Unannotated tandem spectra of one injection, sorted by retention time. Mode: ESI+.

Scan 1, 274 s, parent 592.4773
(125.0592,6) (199.1071,3) (215.1040,5) (229.1212,100) (230.1241,12) (259.1322,2) (299.2071,6) (303.1657,2) (347.1942,8) (589.4085,10) (590.4071,6)

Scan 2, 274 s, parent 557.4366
(144.0141,1) (149.0260,2) (155.0735,1) (175.0828,1) (193.0582,1) (193.0970,1) (197.0084,1) (219.1150,2) (220.1191,1) (255.2284,1) (554.4069,3) (555.3588,1) (555.4191,9) (557.4365,100)

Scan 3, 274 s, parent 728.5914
(89.0157,17) (133.0500,34) (144.0128,7) (177.0848,16) (191.0765,14) (268.2442,17) (269.2278,83) (270.2304,13) (275.1826,11) (296.2782,100) (297.2779,23) (307.1738,7) (685.4371,17) (686.4446,11) (725.4449,32) (725.5202,42) (726.4659,20) (726.5174,30)

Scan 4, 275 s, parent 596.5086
(84.9833,7) (85.0564,7) (89.0157,33) (97.0593,5) (105.0287,18) (133.0506,53) (171.1079,26) (175.0806,7) (177.0825,21) (191.0793,100) (192.0831,9) (221.0935,28) (296.2790,12) (321.1912,22) (327.1882,8) (579.4845,9) (593.4359,14) (594.4388,8)

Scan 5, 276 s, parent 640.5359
(89.0150,13) (104.9929,15) (119.0476,8) (133.0498,40) (143.0734,23) (177.0840,8) (191.0792,52) (205.0970,11) (209.0911,8) (233.0957,26) (268.2445,24) (283.2445,59) (296.2793,100) (297.2814,27) (473.2874,10) (637.4084,9) (637.4603,36) (638.4647,31)

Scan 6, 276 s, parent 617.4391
(131.0118,1) (167.1131,1) (181.0569,3) (209.1299,2) (225.0891,3) (237.1275,3) (281.1552,2) (393.9601,3) (415.9602,1) (455.9790,1) (477.9852,4) (540.0029,9) (558.0094,2) (614.4650,4) (615.2853,1) (615.4256,11) (615.4756,5) (617.4387,100)

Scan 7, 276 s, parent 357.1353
(103.0344,5) (133.0783,4) (137.0646,4) (142.9066,4) (147.0831,4) (228.9672,3) (355.1419,7) (355.2715,4) (357.1349,100)

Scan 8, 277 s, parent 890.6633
(89.0157,38) (111.0774,15) (133.0296,17) (133.0504,89) (161.0649,14) (175.0821,46) (177.0830,39) (201.1017,11) (205.0970,11) (219.1135,13) (231.1522,39) (255.2121,100) (256.2155,19) (257.1701,19) (275.1820,61) (276.1854,10) (873.6381,13) (890.6624,49)

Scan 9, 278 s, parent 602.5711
(255.2115,7) (283.2459,100) (284.2502,20) (285.2531,2) (311.2791,6) (599.4476,5) (600.4506,4)

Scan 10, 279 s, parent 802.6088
(89.0158,42) (111.0773,23) (133.0291,25) (133.0503,85) (161.0649,27) (175.0822,71) (177.0832,37) (201.1014,16) (205.0969,16) (219.1147,14) (231.1520,64) (255.2117,100) (256.2151,21) (257.1702,20) (275.1826,82) (487.2855,16) (785.5840,15) (802.6107,36)

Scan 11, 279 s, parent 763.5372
(133.0508,1) (176.0862,1) (275.1831,1) (535.3222,1) (761.5196,1) (761.5765,1) (763.5377,100)

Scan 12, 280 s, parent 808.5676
(89.0151,3) (133.0300,2) (133.0497,3) (177.0817,2) (275.1809,3) (281.2299,2) (283.0930,3) (285.0879,2) (323.1298,5) (341.1421,3) (389.1151,4) (579.3533,2) (805.4680,3) (805.5499,7) (806.4732,2) (806.5547,4) (806.6036,2) (808.5691,100)

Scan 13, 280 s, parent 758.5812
(89.0158,39) (111.0772,22) (133.0288,23) (133.0504,99) (161.0646,26) (175.0827,80) (177.0831,37) (201.1014,22) (219.1133,19) (231.1516,81) (255.2124,92) (256.2147,17) (257.1697,23) (275.1820,100) (276.1855,18) (443.2561,22) (513.3381,17) (758.5798,24)

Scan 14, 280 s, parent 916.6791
(89.0158,39) (111.0765,15) (131.0333,13) (133.0506,100) (161.0652,25) (175.0820,50) (177.0824,49) (205.0977,14) (219.1132,12) (231.1495,32) (257.1697,18) (275.1841,57) (281.2296,81) (282.2339,15) (283.2450,17) (319.2081,17) (575.3409,11) (916.6741,50)

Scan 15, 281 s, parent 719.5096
(295.1317,1) (323.1285,1) (341.1420,1) (491.2943,2) (551.3267,1) (607.3902,1) (716.5375,1) (717.4944,1) (719.5094,100)

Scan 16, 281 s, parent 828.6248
(89.0160,40) (111.0780,17) (133.0287,24) (133.0503,89) (161.0635,25) (175.0824,66) (177.0829,47) (201.1001,20) (205.0979,17) (219.1140,16) (231.1520,56) (257.1700,19) (275.1824,88) (276.1847,14) (281.2297,100) (282.2322,20) (487.2860,19) (828.6226,31)

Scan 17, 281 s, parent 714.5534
(89.0154,47) (133.0298,29) (133.0509,89) (147.0468,22) (175.0828,100) (177.0843,31) (205.0972,25) (219.1132,35) (231.1510,71) (247.1486,95) (248.1503,23) (255.2114,69) (263.1435,21) (275.1830,88) (276.1861,43) (711.5327,41) (711.6076,29) (712.5382,35)

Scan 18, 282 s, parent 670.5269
(89.0161,44) (111.0769,29) (133.0292,33) (133.0501,72) (161.0652,25) (175.0826,100) (195.1116,83) (219.1134,40) (231.1518,93) (255.2113,65) (256.2153,20) (275.1828,99) (281.1581,31) (355.1399,28) (355.1990,29) (425.2840,28) (667.5120,57) (668.5089,24)

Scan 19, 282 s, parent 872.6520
(89.0154,68) (111.0773,40) (133.0302,26) (133.0499,100) (161.0642,23) (175.0832,59) (177.0832,59) (201.1006,21) (219.1122,28) (221.1251,25) (231.1511,46) (275.1821,66) (281.2287,92) (283.2449,95) (284.2490,18) (869.5717,20) (870.6151,19) (872.6480,47)

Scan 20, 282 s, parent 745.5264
(133.0509,1) (175.0834,1) (221.0928,1) (231.1516,1) (275.1825,1) (283.2458,4) (297.2621,1) (321.1924,1) (491.2921,2) (492.2982,1) (742.4447,4) (743.4492,1) (743.5215,2) (745.5259,100)

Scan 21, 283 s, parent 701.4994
(175.0837,1) (205.0964,1) (269.2294,1) (275.1479,1) (297.2623,2) (321.1914,1) (337.1879,3) (447.2642,3) (448.2676,1) (698.5323,1) (699.4880,3) (701.4985,100)

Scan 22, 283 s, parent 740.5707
(89.0153,50) (111.0767,22) (133.0289,27) (133.0502,63) (161.0654,23) (175.0829,90) (177.0837,25) (231.1510,78) (275.1830,100) (276.1855,14) (281.2300,65) (282.2330,17) (283.2462,56) (285.0884,14) (335.1721,26) (399.2285,23) (469.3128,24) (737.5118,21)

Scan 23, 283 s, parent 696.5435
(89.0157,21) (111.0779,22) (133.0299,34) (133.0501,67) (161.0649,33) (175.0826,91) (176.0867,19) (219.1140,19) (231.1517,95) (232.1555,19) (275.1818,100) (276.1873,26) (281.2303,81) (282.2346,20) (355.1980,39) (425.2834,32) (693.4944,57) (694.4956,30)

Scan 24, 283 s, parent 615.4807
(109.0627,1) (119.0470,3) (133.0504,1) (169.0910,1) (205.0740,19) (206.0764,3) (206.1022,1) (207.0718,8) (207.1114,2) (226.1563,3) (283.2108,2) (309.2659,1) (359.2065,2) (581.4364,2) (612.4633,3) (613.3184,1) (613.4483,40) (615.4806,100)

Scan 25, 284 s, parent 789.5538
(89.0161,3) (124.0501,7) (133.0500,5) (175.0813,3) (177.0814,3) (275.1825,4) (283.2456,20) (284.2479,6) (323.2414,3) (457.3430,3) (495.2557,3) (605.3668,4) (786.4713,7) (786.5585,9) (787.0458,5) (787.4701,6) (787.5416,22) (789.5525,100)

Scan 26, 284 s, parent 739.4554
(133.0509,2) (175.0828,2) (197.0467,2) (199.0433,4) (231.1504,3) (275.1815,3) (281.2314,2) (283.0898,2) (283.2434,1) (284.0949,2) (285.0894,11) (286.0942,3) (399.1691,1) (573.3461,1) (736.4991,2) (737.4542,2) (737.5187,4) (739.4548,100)

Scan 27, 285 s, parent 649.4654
(133.0491,2) (175.0819,1) (185.1262,2) (195.1116,3) (231.1522,1) (255.2119,2) (275.1837,1) (281.2305,1) (283.2443,4) (284.2500,3) (285.1875,3) (297.2229,2) (413.3130,1) (577.3694,2) (615.4282,1) (646.4752,14) (647.4720,6) (649.4655,100)

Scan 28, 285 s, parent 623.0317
(195.1122,5) (269.9187,4) (285.1898,11) (289.9262,7) (331.9410,9) (351.9466,7) (393.9604,19) (413.9684,11) (415.9641,10) (455.9811,15) (457.9771,5) (475.9891,18) (477.9835,34) (478.9797,4) (540.0033,87) (541.0063,10) (558.0152,29) (623.0319,100)

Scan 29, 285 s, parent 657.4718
(133.0504,4) (205.0958,8) (207.1103,4) (229.1339,4) (247.1488,6) (275.1472,5) (283.2479,5) (297.2245,4) (311.2042,4) (321.1896,16) (322.1975,4) (337.1879,16) (338.1936,4) (403.2408,5) (654.4451,4) (654.4993,9) (655.4756,58) (657.4730,100)

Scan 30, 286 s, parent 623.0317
(285.1884,11) (289.9259,5) (290.9107,4) (331.9393,11) (351.9475,7) (353.9432,5) (393.9601,21) (413.9679,13) (415.9636,12) (455.9810,17) (457.9763,5) (475.9885,20) (477.9837,34) (540.0032,91) (541.0059,12) (558.0143,31) (621.4693,5) (623.0323,100)

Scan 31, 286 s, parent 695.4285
(87.0000,1) (104.9927,1) (133.0508,1) (197.0459,1) (198.0515,1) (199.0435,4) (269.2298,1) (283.0905,2) (283.2441,1) (284.0937,1) (285.0892,10) (286.0924,2) (399.1711,3) (400.1723,1) (692.4791,1) (693.4139,1) (693.4891,3) (695.4283,100)

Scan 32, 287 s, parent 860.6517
(89.0157,38) (111.0776,14) (133.0288,16) (133.0505,100) (161.0659,20) (175.0833,53) (177.0831,36) (219.1124,13) (221.0951,17) (231.1525,53) (257.1689,17) (269.2283,91) (270.2332,21) (275.1824,81) (276.1868,15) (321.1915,75) (843.6269,15) (860.6502,69)

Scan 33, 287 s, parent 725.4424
(133.0506,10) (231.1517,8) (269.2296,23) (275.1808,15) (283.2458,66) (284.2501,12) (296.2770,16) (309.2639,12) (325.2576,10) (399.1734,17) (495.2625,23) (551.3284,22) (552.3298,11) (607.3944,20) (608.3939,9) (663.4551,7) (723.5358,34) (725.4417,100)

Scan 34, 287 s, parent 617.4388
(245.0744,5) (285.1896,5) (295.1311,9) (323.1286,14) (331.9382,12) (351.9444,8) (353.9458,5) (393.9604,17) (413.9681,13) (415.9620,15) (455.9822,17) (475.9881,17) (477.9829,38) (540.0037,93) (558.0142,39) (615.4239,6) (615.4799,9) (617.4384,100)

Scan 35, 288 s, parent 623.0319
(289.9261,5) (329.9442,4) (331.9399,10) (351.9471,7) (393.9610,18) (413.9683,11) (415.9637,13) (455.9804,16) (457.9774,5) (475.9876,19) (477.9841,32) (540.0024,84) (541.0047,10) (558.0143,30) (623.0316,100)

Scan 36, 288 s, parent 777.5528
(89.0159,1) (133.0504,2) (175.0813,1) (177.0824,1) (231.1534,1) (232.1573,1) (255.2110,1) (309.2628,1) (341.2554,1) (371.1497,2) (507.2852,1) (535.3260,1) (563.3759,1) (679.4528,1) (739.3600,1) (774.5549,2) (775.5435,5) (777.5524,100)

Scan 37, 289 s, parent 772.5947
(89.0158,48) (111.0770,27) (133.0284,25) (133.0504,95) (161.0653,25) (175.0825,80) (177.0839,38) (219.1145,20) (231.1525,83) (237.0900,37) (269.2299,80) (275.1823,100) (443.2574,19) (513.3383,20) (769.5375,40) (769.5830,25) (770.5306,27) (770.5787,27)

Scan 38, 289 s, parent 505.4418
(71.0389,10) (85.0574,9) (109.0605,8) (119.0463,9) (121.0617,8) (123.0426,13) (123.0804,8) (137.0618,7) (143.0523,13) (185.1248,7) (203.0819,7) (205.0727,100) (206.0773,6) (207.0726,16) (283.2464,9) (341.2533,18) (502.3742,8) (503.3837,7)

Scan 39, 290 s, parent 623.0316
(175.0819,5) (231.1515,4) (257.1548,21) (258.1572,4) (289.9265,5) (331.9403,10) (351.9476,6) (393.9606,18) (413.9678,10) (415.9642,10) (455.9807,14) (457.9771,5) (475.9865,16) (477.9836,33) (540.0026,81) (541.0058,11) (558.0140,27) (623.0312,100)

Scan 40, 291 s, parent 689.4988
(133.0504,5) (186.0852,2) (195.1098,2) (229.1214,11) (269.2307,3) (297.2608,3) (299.2067,15) (300.2082,5) (307.2498,2) (341.2584,3) (419.2336,7) (420.2328,2) (686.4742,7) (686.5149,4) (687.3452,2) (687.4105,3) (687.4858,41) (689.4972,100)

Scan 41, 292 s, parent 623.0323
(287.9301,4) (289.9262,5) (331.9404,8) (351.9475,6) (353.9431,4) (393.9609,16) (413.9681,11) (415.9634,10) (455.9812,15) (475.9873,16) (477.9842,28) (540.0032,84) (541.0056,10) (558.0145,27) (623.0323,100)

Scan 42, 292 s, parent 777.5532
(84.9834,1) (117.0525,1) (133.0523,1) (222.0994,1) (237.1045,1) (237.1250,1) (281.1361,3) (321.1902,3) (322.1947,3) (323.1964,1) (371.1510,10) (372.1543,2) (373.1487,2) (507.2867,1) (773.5540,1) (774.5397,3) (775.5376,5) (777.5529,100)

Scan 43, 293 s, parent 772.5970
(84.9835,7) (89.0166,5) (133.0507,10) (175.0817,8) (177.0826,7) (203.0807,5) (221.0934,33) (222.0979,6) (265.1270,6) (275.1837,5) (277.1615,4) (281.1360,10) (321.1919,100) (322.1942,18) (769.4727,28) (769.5795,14) (770.4720,19) (770.5848,13)

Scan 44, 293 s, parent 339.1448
(97.0206,5) (97.0594,6) (103.0332,16) (119.0433,5) (121.0613,5) (123.0425,9) (124.0498,5) (125.0590,4) (137.0622,8) (142.9044,100) (151.1218,6) (153.0216,4) (160.9179,12) (177.0977,4) (339.1462,48)

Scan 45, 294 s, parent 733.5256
(133.0495,1) (221.0936,1) (321.1918,2) (322.1955,2) (323.1971,1) (371.1497,2) (730.5372,1) (731.5093,2) (733.5261,100)

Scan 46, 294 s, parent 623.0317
(289.9265,5) (331.9396,10) (351.9479,5) (393.9599,16) (413.9680,10) (415.9650,11) (455.9807,16) (457.9769,5) (475.9881,17) (477.9835,28) (540.0034,76) (541.0060,9) (558.0139,27) (623.0320,100)

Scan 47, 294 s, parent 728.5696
(84.9826,8) (133.0500,4) (175.0828,7) (203.0820,5) (221.0937,44) (222.0972,6) (265.1260,5) (277.1608,4) (285.2582,3) (296.2790,3) (321.1914,100) (322.1955,22) (323.1992,4) (435.3611,3) (725.4985,7) (725.5562,7) (726.5038,4) (726.5508,5)

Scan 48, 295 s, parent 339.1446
(95.0439,4) (97.0224,5) (97.0580,3) (103.0329,6) (105.0292,3) (109.0600,4) (111.0782,4) (123.0437,4) (124.0492,5) (139.0436,3) (142.9046,100) (144.9020,3) (145.0669,3) (160.9143,5) (175.1069,3) (179.0771,4) (337.2366,3) (339.1426,24)

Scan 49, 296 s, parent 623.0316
(289.9251,5) (331.9393,9) (351.9478,6) (353.9427,4) (393.9611,17) (413.9667,9) (415.9634,11) (455.9810,14) (457.9762,5) (475.9873,17) (477.9836,30) (540.0027,85) (541.0050,10) (558.0140,30) (623.0315,100)

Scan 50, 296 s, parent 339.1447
(97.0216,7) (109.0606,11) (111.0062,7) (111.0397,7) (119.0468,9) (121.0656,13) (123.0439,19) (125.0584,6) (133.0644,8) (135.0828,7) (137.0625,16) (142.9040,100) (149.0641,9) (149.0991,6) (169.0593,6) (209.0506,9) (256.2447,7) (339.1433,33)

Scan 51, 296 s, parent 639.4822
(109.0592,1) (167.1123,1) (195.1098,2) (209.0922,2) (221.0943,1) (237.0906,4) (238.0938,1) (281.1242,1) (296.2780,1) (299.2045,1) (300.2076,1) (371.2294,1) (636.4854,3) (636.5475,1) (637.4657,5) (639.4810,100)

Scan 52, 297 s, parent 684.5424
(84.9829,11) (175.0833,10) (195.0952,6) (203.0802,5) (221.0939,64) (222.0973,11) (265.1250,5) (277.1617,7) (285.2603,3) (296.2771,7) (321.1913,100) (322.1953,20) (323.2007,4) (391.3342,5) (681.4802,6) (681.5275,11) (682.4933,4) (682.5275,6)

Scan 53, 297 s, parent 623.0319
(221.0932,9) (229.1198,4) (289.9260,6) (321.1921,9) (331.9405,9) (351.9477,7) (393.9607,19) (413.9675,14) (415.9633,13) (455.9801,18) (457.9778,6) (475.9876,20) (477.9836,34) (478.9838,5) (540.0030,90) (541.0067,11) (558.0132,31) (623.0314,100)

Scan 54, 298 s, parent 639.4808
(84.9833,16) (124.0501,4) (161.0652,4) (175.0815,17) (203.0821,12) (221.0937,100) (222.0967,14) (237.0900,6) (265.1270,5) (277.1607,13) (296.2758,5) (321.1916,83) (322.1954,16) (347.3076,4) (371.2285,4) (636.4876,9) (637.4971,33) (639.4821,97)

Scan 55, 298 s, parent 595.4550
(124.0500,3) (153.0213,7) (181.0218,9) (191.0796,7) (209.0922,75) (210.0954,10) (219.0785,5) (237.0902,100) (238.0934,13) (263.1454,4) (265.1592,4) (281.1221,5) (291.1411,3) (293.1592,14) (310.2949,3) (592.4639,9) (593.4472,9) (595.4518,21)

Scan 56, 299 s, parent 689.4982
(117.0315,14) (124.0493,6) (133.0507,6) (177.0845,5) (195.1065,5) (237.1022,7) (237.1266,5) (281.1361,38) (282.1386,11) (283.0935,4) (371.1517,7) (419.2333,4) (606.4106,5) (686.4514,8) (686.5103,12) (687.3659,7) (687.4867,35) (689.4996,100)

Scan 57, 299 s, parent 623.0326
(84.9836,6) (175.0830,5) (221.0935,16) (289.9256,6) (321.1919,19) (331.9396,11) (351.9482,8) (393.9611,19) (413.9686,12) (415.9645,12) (455.9808,18) (457.9757,5) (475.9873,20) (477.9835,36) (540.0025,88) (541.0049,9) (558.0141,31) (623.0317,100)

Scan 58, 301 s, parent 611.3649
(309.2664,4) (367.1362,3) (387.1025,10) (443.1701,35) (444.1739,9) (499.2349,100) (500.2384,34) (501.2407,5) (555.2990,19) (556.3033,9) (609.4706,9) (611.3605,5)

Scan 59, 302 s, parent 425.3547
(71.0366,11) (81.0242,32) (82.0276,3) (85.0563,18) (86.0608,3) (95.0419,3) (109.0244,26) (123.0416,5) (123.0811,4) (124.0490,8) (127.0383,34) (155.0381,100) (156.0403,6) (173.0512,3) (322.2938,3) (366.2426,3) (422.3058,5) (423.3105,4)

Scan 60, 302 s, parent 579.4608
(84.9835,19) (161.0652,9) (171.1076,10) (175.0820,20) (191.0774,5) (199.1434,31) (200.1471,8) (203.0811,8) (221.0941,50) (222.0986,7) (255.2117,6) (265.1268,5) (321.1920,23) (322.1901,6) (385.2823,9) (576.4455,5) (577.4426,17) (579.4583,100)

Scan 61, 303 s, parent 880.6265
(133.0504,1) (880.6268,100)

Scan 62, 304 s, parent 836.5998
(835.5966,100) (836.5997,47)

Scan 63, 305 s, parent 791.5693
(133.0505,1) (175.0825,1) (231.1508,1) (275.1837,1) (535.3215,1) (791.5688,100)

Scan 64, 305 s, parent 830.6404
(89.0156,35) (111.0773,19) (133.0298,31) (133.0502,96) (161.0649,31) (175.0826,69) (177.0826,40) (201.1016,23) (205.0966,21) (231.1519,66) (255.2103,20) (257.1696,19) (275.1823,96) (276.1868,19) (283.2457,100) (284.2479,22) (487.2831,21) (830.6396,41)

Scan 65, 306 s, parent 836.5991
(117.0530,3) (133.0516,5) (175.0817,3) (175.1038,2) (177.0830,3) (231.1531,3) (275.1834,5) (277.1998,2) (295.1337,5) (296.1341,2) (309.2641,4) (323.1292,10) (341.1398,7) (342.1434,3) (385.2790,2) (833.5674,7) (834.5823,8) (836.6008,100)

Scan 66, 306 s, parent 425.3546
(71.0374,9) (81.0246,22) (85.0558,15) (109.0246,35) (110.0287,2) (124.0503,2) (127.0389,32) (127.1094,2) (155.0383,100) (156.0419,9) (173.0502,3)

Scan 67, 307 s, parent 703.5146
(447.2643,2) (701.5009,1) (703.5146,100)

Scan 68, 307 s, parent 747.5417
(491.2933,1) (744.5682,1) (745.5315,1) (747.5413,100)

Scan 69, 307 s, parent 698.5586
(89.0157,33) (111.0776,16) (133.0294,32) (133.0500,48) (161.0646,23) (175.0826,81) (176.0857,14) (177.0844,12) (219.1139,17) (231.1523,73) (232.1556,14) (275.1821,100) (276.1859,20) (283.2454,54) (284.2492,10) (355.1987,34) (425.2830,25) (695.5405,14)

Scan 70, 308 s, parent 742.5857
(89.0154,48) (133.0293,34) (133.0502,71) (161.0643,20) (175.0830,82) (177.0829,34) (219.1126,28) (231.1505,86) (247.1489,85) (255.2141,22) (257.1689,19) (275.1829,100) (276.1852,36) (283.2468,84) (399.2268,26) (469.3103,25) (739.5723,64) (740.5693,37)

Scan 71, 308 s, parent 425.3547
(71.0373,7) (81.0237,25) (82.0283,2) (85.0559,13) (109.0244,31) (110.0274,3) (124.0501,3) (127.0386,36) (128.0429,4) (155.0380,100) (156.0409,8) (173.0508,3)

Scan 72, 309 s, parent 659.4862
(269.2289,2) (297.2623,12) (298.2650,3) (403.2355,4) (495.2635,4) (551.3271,2) (600.2532,1) (600.4006,2) (656.5137,3) (657.4709,70) (659.4863,100)

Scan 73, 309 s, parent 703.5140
(133.0497,1) (245.0748,1) (269.2300,6) (270.2350,3) (283.2432,2) (295.1312,5) (295.2105,2) (297.2628,16) (298.2641,4) (309.2636,1) (323.1301,5) (324.1320,2) (325.2953,4) (341.1395,3) (700.5400,7) (701.4366,5) (701.4994,16) (703.5141,100)

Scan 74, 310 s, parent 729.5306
(133.0509,2) (137.0610,1) (175.0808,2) (296.2805,4) (303.2177,5) (311.2752,2) (321.1921,13) (322.1931,3) (347.2437,2) (348.2472,2) (447.2626,3) (483.3212,2) (685.4347,6) (686.4379,5) (726.4435,8) (726.5537,5) (727.5162,26) (729.5303,100)

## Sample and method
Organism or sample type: Pseudo-nitzschia multistriata
Acquired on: impact HD
Preparation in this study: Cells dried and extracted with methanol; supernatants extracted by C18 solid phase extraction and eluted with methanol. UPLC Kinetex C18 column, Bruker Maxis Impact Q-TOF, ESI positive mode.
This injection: extract: methanol; C18 solid phase extraction; material: culture supernatant (exometabolome)
Study: Pseudo-nitzschia multistriata
MassIVE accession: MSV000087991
